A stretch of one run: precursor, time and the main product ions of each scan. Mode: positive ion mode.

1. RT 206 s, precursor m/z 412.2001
144.086(62)|282.089(45)|291.107(42)|300.102(79)|301.108(51)|309.176(43)|323.664(60)|326.117(60)|328.130(47)|337.670(40)|339.186(44)|341.132(43)|348.155(60)|352.177(100)|352.677(81)|361.177(47)|361.684(42)|397.189(70)

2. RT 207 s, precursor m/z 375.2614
87.080(21)|98.097(34)|107.009(18)|108.041(20)|115.049(22)|115.072(21)|116.071(70)|116.106(94)|117.074(22)|123.117(21)|146.053(19)|158.118(62)|159.069(18)|159.119(27)|238.161(19)|261.887(100)|263.882(59)|290.987(18)

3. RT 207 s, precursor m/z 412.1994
121.089(35)|134.064(34)|144.082(36)|234.127(33)|285.128(30)|290.142(27)|300.099(40)|324.123(26)|329.180(56)|329.668(35)|343.168(62)|352.174(100)|352.677(61)|361.184(76)|361.688(35)|368.211(29)|382.177(34)|397.185(61)

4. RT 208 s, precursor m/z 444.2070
98.101(42)|140.106(50)|144.051(41)|158.062(41)|210.130(57)|241.098(49)|251.126(62)|255.151(38)|261.111(38)|276.106(42)|328.664(44)|348.155(40)|359.165(100)|368.181(53)|368.686(67)|380.184(44)|393.177(41)|437.170(41)

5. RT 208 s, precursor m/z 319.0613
45.905(17)|79.991(14)|102.093(11)|124.123(15)|156.056(15)|157.110(12)|166.083(15)|177.157(14)|192.087(22)|193.086(100)|194.090(14)|217.041(14)|225.071(12)|231.050(14)|261.861(16)|265.056(12)|272.004(18)|317.178(13)

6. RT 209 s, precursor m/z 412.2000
108.080(10)|134.097(9)|140.108(11)|144.082(14)|225.138(12)|329.176(14)|329.675(11)|331.168(10)|338.181(13)|343.173(45)|343.677(17)|352.179(100)|352.681(35)|353.183(13)|361.180(25)|361.684(11)|362.184(9)|382.191(15)

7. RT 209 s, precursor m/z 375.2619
75.937(28)|98.095(61)|116.071(100)|116.107(38)|128.106(28)|132.064(29)|144.087(28)|156.131(33)|156.928(41)|158.118(76)|238.180(28)|263.885(28)|315.093(37)|324.987(36)|331.231(34)|342.183(27)|346.682(36)|368.238(27)

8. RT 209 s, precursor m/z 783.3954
107.073(54)|131.904(55)|144.080(55)|154.115(54)|162.088(58)|182.065(67)|198.134(64)|216.109(56)|277.177(53)|334.066(62)|367.219(62)|413.205(100)|423.161(63)|526.896(56)|576.808(56)|639.931(58)|661.324(58)|766.390(88)

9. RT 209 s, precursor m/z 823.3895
102.929(25)|133.993(25)|135.004(23)|155.979(26)|167.069(23)|232.088(23)|277.144(23)|282.220(23)|353.183(43)|353.192(29)|425.966(23)|546.472(25)|626.365(29)|646.908(28)|703.353(36)|735.379(25)|763.367(30)|823.384(100)

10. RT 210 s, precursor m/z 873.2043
232.131(8)|338.174(9)|352.184(13)|359.196(9)|361.177(21)|361.688(8)|382.192(44)|382.689(15)|383.203(9)|383.681(8)|391.199(15)|412.029(8)|412.197(100)|412.275(9)|412.328(9)|412.699(72)|413.204(13)|540.705(9)

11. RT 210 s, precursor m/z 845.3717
191.079(19)|202.104(22)|287.116(19)|329.831(25)|372.163(23)|383.252(18)|474.978(21)|486.713(21)|555.240(22)|600.302(20)|650.061(27)|675.993(20)|729.319(21)|745.272(20)|785.355(20)|789.994(19)|807.996(47)|845.378(100)

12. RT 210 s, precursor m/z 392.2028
108.081(59)|124.111(96)|140.106(100)|142.125(46)|144.081(73)|177.078(55)|182.075(48)|187.087(45)|202.109(46)|243.109(56)|291.147(47)|317.181(53)|337.676(47)|338.174(77)|344.688(55)|353.187(88)|353.684(81)|354.195(46)

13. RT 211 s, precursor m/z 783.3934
157.082(90)|215.087(88)|228.877(100)|325.127(83)|361.679(92)|373.296(75)|400.843(75)|407.216(75)|438.987(69)|471.216(69)|538.319(77)|565.298(71)|590.836(83)|615.331(92)|697.737(88)|723.339(81)|781.236(77)|781.374(92)

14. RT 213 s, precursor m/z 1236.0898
133.979(24)|138.053(24)|290.118(21)|293.038(20)|315.082(20)|317.177(22)|318.163(18)|355.043(18)|454.853(20)|607.708(18)|685.255(21)|764.026(22)|801.425(24)|827.782(21)|828.641(24)|942.342(20)|943.986(100)|945.032(25)

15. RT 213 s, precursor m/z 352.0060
73.913(20)|106.909(19)|123.118(21)|138.095(18)|144.085(19)|145.049(19)|159.122(21)|165.056(20)|216.952(100)|217.965(20)|226.106(21)|239.087(24)|240.937(18)|241.074(17)|268.176(16)|284.186(18)|295.205(24)|352.011(36)

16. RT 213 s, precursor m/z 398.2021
98.976(24)|119.039(31)|121.091(34)|134.094(30)|150.091(33)|168.071(33)|172.071(33)|180.096(24)|225.140(28)|225.170(33)|264.143(100)|295.137(24)|308.168(36)|310.124(25)|317.184(24)|329.672(25)|338.148(25)|348.198(35)

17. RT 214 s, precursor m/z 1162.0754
107.962(22)|158.969(24)|181.048(24)|239.085(63)|241.005(22)|241.073(100)|242.060(21)|270.122(22)|317.184(28)|358.062(22)|599.795(25)|606.031(21)|668.432(20)|722.499(32)|747.301(25)|943.975(22)|1003.987(28)|1006.903(28)

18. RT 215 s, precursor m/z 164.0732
90.903(29)|101.112(37)|103.054(24)|109.053(25)|113.027(42)|118.026(7)|123.886(29)|124.982(33)|139.036(40)|140.050(100)|140.071(19)|149.949(10)|153.057(32)

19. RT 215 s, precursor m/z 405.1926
149.104(27)|234.121(28)|244.136(31)|245.123(28)|284.129(28)|288.135(34)|309.665(29)|312.152(31)|315.662(43)|316.151(29)|331.185(29)|331.659(26)|336.667(42)|345.168(100)|345.673(61)|346.174(46)|354.688(54)|384.180(29)

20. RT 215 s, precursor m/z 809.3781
240.128(18)|395.208(19)|451.218(23)|484.262(21)|497.211(24)|502.002(24)|525.796(21)|619.302(18)|627.098(18)|631.341(18)|637.005(18)|690.353(18)|718.328(36)|730.836(28)|737.399(23)|749.364(21)|751.348(18)|809.375(100)

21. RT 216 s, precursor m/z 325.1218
67.937(26)|94.070(23)|100.041(51)|107.049(56)|128.055(100)|129.083(24)|158.094(27)|164.071(26)|165.102(25)|174.060(50)|176.054(27)|187.057(28)|193.093(27)|210.093(26)|216.083(28)|227.033(35)|236.821(27)|251.877(31)

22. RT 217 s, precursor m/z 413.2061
144.083(17)|204.061(19)|206.079(21)|218.085(23)|220.097(100)|243.093(19)|259.047(20)|265.051(19)|268.125(21)|277.088(23)|282.096(17)|296.057(17)|300.099(19)|323.091(21)|324.338(19)|338.179(27)|350.087(20)|353.186(31)

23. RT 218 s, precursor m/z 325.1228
70.985(24)|98.010(24)|100.038(22)|106.066(22)|112.022(24)|120.057(22)|128.053(100)|133.082(22)|146.067(23)|174.053(38)|176.081(26)|179.095(28)|192.093(26)|193.100(44)|194.082(22)|226.882(23)|260.925(22)|261.958(26)

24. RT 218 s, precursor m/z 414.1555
143.077(41)|154.123(41)|180.840(36)|184.077(50)|205.074(37)|218.083(42)|220.096(39)|255.103(50)|282.089(43)|291.135(36)|295.058(40)|300.103(85)|325.136(49)|329.136(37)|352.177(74)|353.687(66)|397.196(57)|398.192(100)

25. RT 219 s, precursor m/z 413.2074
122.096(60)|124.113(36)|140.108(40)|144.080(52)|224.108(48)|228.097(46)|282.092(41)|285.145(50)|291.153(42)|300.103(100)|308.113(39)|313.131(42)|314.662(54)|352.682(67)|353.186(91)|362.177(41)|397.189(46)|398.184(53)

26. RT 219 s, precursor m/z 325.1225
94.065(25)|100.039(28)|107.052(24)|112.021(24)|120.057(26)|120.087(30)|126.044(24)|128.053(100)|135.133(26)|137.007(33)|139.093(25)|143.097(26)|145.047(27)|151.088(38)|153.898(24)|174.061(96)|188.092(28)|193.097(37)

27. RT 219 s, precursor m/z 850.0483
250.927(24)|279.082(19)|283.281(19)|299.041(23)|330.988(19)|340.934(19)|385.230(21)|451.962(24)|482.039(24)|513.225(21)|531.360(24)|675.995(28)|808.007(100)|808.240(19)|809.013(26)|847.400(36)|848.378(27)|848.422(22)

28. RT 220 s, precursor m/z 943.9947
280.721(14)|329.134(14)|337.092(22)|353.190(14)|382.707(18)|414.988(13)|424.476(16)|522.265(15)|545.947(15)|645.876(14)|659.304(13)|727.772(18)|787.535(15)|803.641(16)|823.332(16)|825.521(18)|902.007(16)|943.985(100)

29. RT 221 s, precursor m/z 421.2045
108.082(41)|110.097(54)|122.097(67)|144.083(67)|160.072(32)|205.109(29)|241.200(28)|257.128(41)|321.145(29)|343.671(41)|352.180(46)|352.676(51)|353.184(31)|361.178(100)|361.688(44)|382.185(34)|392.219(29)|402.159(31)

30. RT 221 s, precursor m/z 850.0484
171.996(15)|218.924(15)|236.898(15)|251.934(15)|320.910(18)|382.691(19)|429.966(16)|451.947(22)|456.207(16)|496.980(16)|565.000(15)|649.041(18)|675.993(34)|733.917(15)|795.873(17)|808.003(100)|847.387(20)|848.392(18)

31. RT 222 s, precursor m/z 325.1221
100.038(22)|100.070(36)|102.038(28)|107.057(22)|107.063(25)|119.051(47)|128.053(100)|130.046(48)|131.055(20)|136.077(23)|139.100(25)|162.073(21)|174.059(31)|178.099(33)|193.094(72)|194.080(23)|279.107(29)|307.117(21)

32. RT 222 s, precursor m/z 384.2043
122.096(42)|124.113(29)|142.122(25)|176.039(23)|221.110(27)|236.111(23)|253.079(30)|253.123(35)|267.218(22)|268.163(22)|279.136(24)|318.189(23)|322.184(24)|336.669(23)|338.170(34)|354.191(100)|354.702(32)|374.678(22)

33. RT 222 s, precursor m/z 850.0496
147.079(12)|266.172(12)|333.056(13)|384.711(14)|388.931(17)|488.265(12)|556.235(12)|572.257(12)|583.969(12)|620.253(13)|662.558(14)|675.953(12)|739.340(14)|765.382(13)|808.002(100)|808.988(19)|847.390(21)|848.389(29)

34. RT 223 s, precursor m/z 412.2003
108.080(24)|122.097(42)|124.113(23)|130.065(24)|140.108(25)|144.081(62)|154.125(26)|282.091(30)|300.103(51)|344.182(31)|352.178(45)|352.680(29)|353.185(100)|353.686(31)|361.181(21)|362.187(34)|362.691(22)|397.191(56)

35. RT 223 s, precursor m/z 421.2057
107.077(31)|124.113(40)|134.096(50)|138.090(44)|139.097(32)|142.119(35)|144.080(100)|146.038(32)|156.081(42)|168.082(40)|170.064(33)|184.139(37)|198.101(33)|201.101(35)|256.953(34)|272.137(35)|331.670(47)|332.188(35)

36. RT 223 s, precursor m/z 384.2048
123.116(19)|138.971(19)|158.129(21)|177.969(21)|187.024(20)|210.040(59)|221.108(100)|222.117(36)|224.058(18)|241.085(20)|247.126(39)|253.082(78)|254.079(33)|255.069(21)|256.147(20)|279.096(36)|279.129(18)|354.187(41)

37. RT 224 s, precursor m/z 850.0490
154.125(14)|281.161(13)|284.193(12)|289.001(12)|376.120(13)|542.938(13)|543.239(15)|586.277(12)|607.953(13)|675.959(16)|755.343(15)|766.388(19)|804.662(13)|805.385(26)|807.993(47)|808.999(17)|847.383(100)|848.390(82)

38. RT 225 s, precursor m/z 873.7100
353.186(19)|353.687(9)|354.189(3)|362.192(19)|362.693(10)|383.195(19)|383.698(10)|384.198(3)|392.202(23)|392.703(10)|393.208(4)|413.208(100)|413.709(44)|414.210(18)|723.374(4)

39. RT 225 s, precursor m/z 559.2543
122.098(45)|124.110(28)|344.681(28)|353.185(65)|353.687(74)|354.187(38)|362.192(100)|362.696(43)|374.194(23)|383.193(86)|383.696(77)|384.204(22)|392.202(59)|392.702(86)|393.203(47)|404.201(21)|413.208(74)|413.709(35)

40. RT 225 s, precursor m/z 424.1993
108.079(23)|122.093(23)|124.111(29)|136.111(37)|144.081(55)|154.124(100)|169.085(24)|173.961(25)|194.073(22)|242.125(24)|244.123(34)|252.108(23)|295.121(25)|331.217(27)|334.128(32)|352.151(23)|356.125(24)|375.183(23)

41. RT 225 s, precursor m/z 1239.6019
140.108(6)|225.136(9)|300.090(6)|381.132(7)|397.191(17)|415.200(46)|416.205(6)|599.276(7)|705.352(8)|706.375(6)|725.364(6)|765.387(25)|766.381(11)|825.401(100)|826.406(55)|827.410(31)|828.395(7)|848.404(8)

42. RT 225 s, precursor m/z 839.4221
136.112(66)|226.082(53)|332.693(47)|353.184(81)|362.193(100)|362.691(44)|392.202(61)|392.675(43)|396.107(43)|413.210(73)|413.715(64)|414.204(62)|463.450(51)|723.339(48)|765.366(46)|807.995(71)|825.402(95)|826.407(71)

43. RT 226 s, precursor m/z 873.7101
353.187(28)|353.687(10)|354.189(4)|358.178(4)|362.193(22)|362.691(9)|367.182(7)|383.198(30)|383.699(13)|384.199(4)|392.200(26)|392.703(11)|393.204(5)|413.207(100)|413.709(54)|414.209(19)|414.712(5)|825.411(3)

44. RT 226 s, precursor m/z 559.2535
339.691(24)|344.178(29)|353.180(76)|353.686(54)|362.189(90)|362.695(91)|363.193(25)|374.191(25)|374.693(27)|383.198(80)|383.705(55)|392.203(100)|392.705(52)|393.203(39)|404.203(24)|404.697(29)|413.208(78)|413.712(46)

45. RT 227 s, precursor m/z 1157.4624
120.007(25)|223.138(26)|333.070(25)|355.033(23)|355.179(28)|397.245(31)|411.181(38)|456.314(23)|459.914(29)|484.153(28)|506.010(25)|710.937(25)|826.393(39)|847.304(24)|847.396(100)|848.385(82)|849.426(39)|850.367(24)

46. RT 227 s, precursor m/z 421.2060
100.077(6)|122.096(13)|124.113(37)|133.053(6)|134.097(7)|136.113(31)|144.082(10)|154.123(100)|155.125(11)|156.081(8)|157.088(6)|158.096(6)|168.082(26)|171.105(6)|182.097(7)|225.140(7)|259.118(6)|407.161(8)

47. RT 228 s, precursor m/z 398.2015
93.061(79)|107.086(82)|108.082(82)|120.050(66)|122.094(100)|130.065(85)|144.083(80)|156.084(66)|160.081(71)|163.070(84)|193.076(95)|196.078(75)|258.119(66)|265.148(71)|329.676(77)|344.174(73)|352.160(66)|378.710(73)

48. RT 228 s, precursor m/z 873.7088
300.143(16)|315.087(15)|323.174(16)|339.191(18)|353.185(37)|355.047(15)|362.688(25)|367.180(28)|380.868(17)|383.203(24)|383.692(43)|392.200(40)|392.706(25)|412.975(17)|413.211(100)|413.706(96)|414.209(49)|414.714(28)

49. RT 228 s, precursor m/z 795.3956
108.141(31)|144.080(49)|202.144(41)|224.129(48)|225.139(32)|265.171(42)|305.170(42)|315.077(33)|349.192(32)|355.204(72)|356.198(57)|424.226(40)|454.488(33)|511.275(41)|737.390(48)|737.438(32)|779.422(49)|795.397(100)

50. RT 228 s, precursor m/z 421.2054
100.076(15)|112.074(10)|121.088(11)|124.113(34)|134.096(14)|136.112(40)|137.113(10)|144.080(32)|148.080(12)|154.123(100)|155.126(15)|168.080(28)|169.086(13)|170.089(10)|183.103(10)|193.088(14)|222.117(10)|408.163(11)

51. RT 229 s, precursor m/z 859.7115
265.156(5)|315.084(3)|318.682(4)|339.191(6)|339.682(4)|344.178(5)|348.198(9)|369.196(15)|369.701(6)|370.204(5)|378.205(7)|378.711(8)|390.208(4)|390.699(4)|399.210(100)|399.708(53)|400.213(10)|400.716(4)

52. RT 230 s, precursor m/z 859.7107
140.113(5)|265.150(3)|326.171(3)|339.183(4)|339.690(3)|353.185(3)|369.198(12)|369.701(15)|370.208(5)|378.203(3)|399.209(100)|399.712(45)|400.212(10)|400.712(6)|517.276(5)|528.291(4)|528.350(3)|537.240(4)

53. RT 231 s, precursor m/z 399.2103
108.085(46)|120.053(43)|122.098(53)|140.107(54)|142.124(40)|145.088(45)|150.094(44)|174.084(49)|252.105(45)|305.181(41)|314.666(50)|324.167(44)|331.165(42)|339.186(91)|340.194(48)|348.194(100)|369.194(54)|378.209(49)

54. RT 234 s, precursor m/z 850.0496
132.988(11)|183.031(12)|256.973(12)|300.857(11)|319.919(12)|355.063(12)|356.039(12)|393.975(12)|411.961(12)|563.776(15)|655.981(12)|664.111(13)|671.734(14)|693.967(12)|807.997(100)|809.008(29)|813.358(12)|848.406(12)

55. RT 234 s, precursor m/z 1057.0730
132.113(49)|136.070(40)|136.942(37)|137.078(43)|162.048(35)|206.039(35)|259.051(53)|301.178(46)|355.054(62)|598.626(51)|675.169(45)|683.849(44)|716.861(45)|909.530(47)|943.991(100)|944.994(45)|946.011(35)|967.892(48)

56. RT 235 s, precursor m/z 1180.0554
166.165(22)|255.975(23)|259.058(100)|260.065(15)|261.066(22)|355.035(17)|404.914(18)|447.876(21)|450.808(15)|481.965(21)|682.106(15)|750.978(16)|826.488(14)|877.430(17)|943.984(33)|945.008(16)|945.956(15)|993.998(14)

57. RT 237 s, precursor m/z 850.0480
216.950(23)|223.101(24)|236.953(19)|328.986(20)|333.061(19)|349.017(23)|349.996(22)|392.329(19)|439.153(21)|543.969(21)|552.486(20)|564.021(22)|583.988(20)|770.238(22)|808.007(100)|808.068(22)|808.978(28)|809.029(24)

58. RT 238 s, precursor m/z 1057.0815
115.089(37)|116.067(29)|135.928(40)|137.074(26)|319.361(30)|355.063(33)|390.471(25)|424.189(29)|492.059(25)|627.128(29)|793.730(27)|885.839(29)|893.289(29)|913.755(28)|943.995(100)|944.972(28)|945.041(43)|1021.945(31)

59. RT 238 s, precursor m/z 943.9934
259.063(19)|296.972(32)|301.147(21)|302.150(18)|311.071(17)|323.861(17)|406.930(25)|437.824(16)|454.708(20)|462.533(31)|539.974(19)|553.169(27)|609.244(17)|629.817(25)|632.977(18)|635.303(18)|941.975(21)|943.989(100)

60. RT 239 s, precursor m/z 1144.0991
223.095(100)|224.095(16)|225.107(17)|227.163(18)|234.070(16)|305.177(21)|320.988(16)|339.732(18)|588.911(19)|675.293(18)|755.374(14)|774.774(14)|812.035(14)|846.722(18)|923.031(15)|943.928(14)|944.000(26)|1007.547(16)

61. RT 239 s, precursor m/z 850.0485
105.024(13)|141.107(20)|245.932(17)|299.926(13)|341.190(13)|345.150(15)|483.767(15)|543.992(15)|627.810(13)|627.985(12)|635.962(14)|655.983(13)|675.981(32)|676.966(15)|807.998(100)|808.987(30)|810.021(15)|810.030(17)

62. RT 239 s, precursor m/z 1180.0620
115.981(14)|132.988(15)|138.910(11)|174.103(14)|259.056(100)|260.064(22)|311.805(15)|706.671(24)|747.458(11)|757.197(14)|761.030(11)|775.356(12)|779.046(12)|829.380(13)|905.956(10)|909.404(11)|944.002(38)|989.772(10)

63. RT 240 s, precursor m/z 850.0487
124.114(14)|142.064(18)|236.963(21)|282.190(14)|319.923(13)|320.917(15)|327.986(13)|348.976(23)|391.947(14)|447.118(16)|453.936(14)|496.226(15)|564.963(15)|676.995(17)|694.009(15)|808.004(100)|809.000(25)|847.411(15)

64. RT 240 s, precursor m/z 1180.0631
133.983(10)|145.042(13)|164.943(13)|199.948(10)|259.057(100)|260.068(29)|567.932(17)|599.721(11)|667.454(13)|765.137(13)|863.051(15)|896.998(12)|938.002(9)|944.004(32)|944.114(10)|1011.644(10)|1106.880(10)|1165.693(10)

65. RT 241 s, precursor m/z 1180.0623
78.062(8)|175.039(6)|200.229(6)|215.110(5)|239.087(7)|245.288(6)|258.129(7)|259.057(100)|260.061(27)|442.099(6)|508.103(5)|782.727(7)|812.841(7)|893.342(6)|922.076(7)|932.968(7)|943.991(38)|945.000(7)

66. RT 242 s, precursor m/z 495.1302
102.093(11)|136.067(8)|188.920(8)|192.104(7)|209.951(7)|214.908(8)|259.059(100)|260.060(16)|272.926(7)|272.975(7)|288.903(7)|290.044(9)|292.993(13)|335.982(7)|341.841(7)|352.003(17)|364.945(7)|390.396(7)

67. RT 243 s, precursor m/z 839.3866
122.096(29)|259.047(25)|271.032(32)|290.129(31)|388.919(27)|396.091(28)|451.945(30)|457.045(26)|484.389(38)|676.028(28)|704.350(25)|719.317(30)|747.326(25)|747.437(30)|761.651(28)|779.363(25)|780.351(40)|839.381(100)

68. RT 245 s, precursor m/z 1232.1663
92.016(15)|194.226(13)|252.165(10)|274.131(11)|309.140(12)|311.160(64)|313.170(11)|394.912(11)|450.922(12)|711.298(12)|736.718(11)|800.327(9)|856.329(11)|935.384(11)|943.983(100)|944.991(33)|945.975(12)|1215.911(14)

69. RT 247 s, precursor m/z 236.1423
76.932(21)|78.018(21)|113.961(35)|117.960(22)|124.114(38)|128.959(23)|131.088(24)|133.064(22)|136.052(92)|136.181(21)|138.052(44)|139.051(22)|142.121(100)|142.148(47)|143.128(31)|159.082(23)|182.079(22)|197.096(25)

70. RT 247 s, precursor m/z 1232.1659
311.162(68)|312.167(28)|312.203(9)|313.175(6)|408.301(9)|424.886(7)|467.508(8)|604.239(8)|624.577(8)|739.747(7)|747.807(7)|831.233(7)|838.404(7)|883.377(10)|908.907(8)|943.988(100)|944.979(24)|945.955(7)

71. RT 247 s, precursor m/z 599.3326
133.087(7)|196.990(6)|198.908(6)|217.880(6)|221.962(9)|262.038(7)|311.161(100)|312.166(40)|313.168(10)|314.726(6)|326.168(7)|329.174(6)|341.110(8)|419.223(6)|452.314(6)|453.229(6)|490.251(6)|582.386(6)

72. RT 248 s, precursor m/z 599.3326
127.973(10)|136.109(10)|172.926(12)|199.068(10)|199.971(11)|201.129(10)|253.166(13)|294.850(11)|309.161(10)|311.163(100)|312.165(72)|317.147(10)|317.663(10)|319.116(11)|326.155(24)|347.650(10)|380.080(12)|452.237(22)

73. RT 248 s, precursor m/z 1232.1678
129.994(6)|208.883(6)|311.157(23)|312.163(9)|331.891(7)|354.793(7)|479.504(7)|572.176(7)|579.526(6)|609.864(6)|616.304(6)|624.574(7)|760.936(6)|939.204(7)|943.986(100)|944.995(25)|945.985(10)|1228.998(6)

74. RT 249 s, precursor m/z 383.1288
109.041(13)|114.037(63)|115.026(19)|125.035(38)|126.045(19)|128.032(13)|137.034(55)|157.023(13)|160.043(100)|161.049(18)|165.798(14)|167.039(13)|213.075(36)|217.066(14)|245.154(13)|279.093(15)|333.088(21)|351.099(16)

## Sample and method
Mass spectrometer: maXis
Run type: standard
Dose: 10 µM
Extract: methanol
Data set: NIH Pharmacologically Active Library
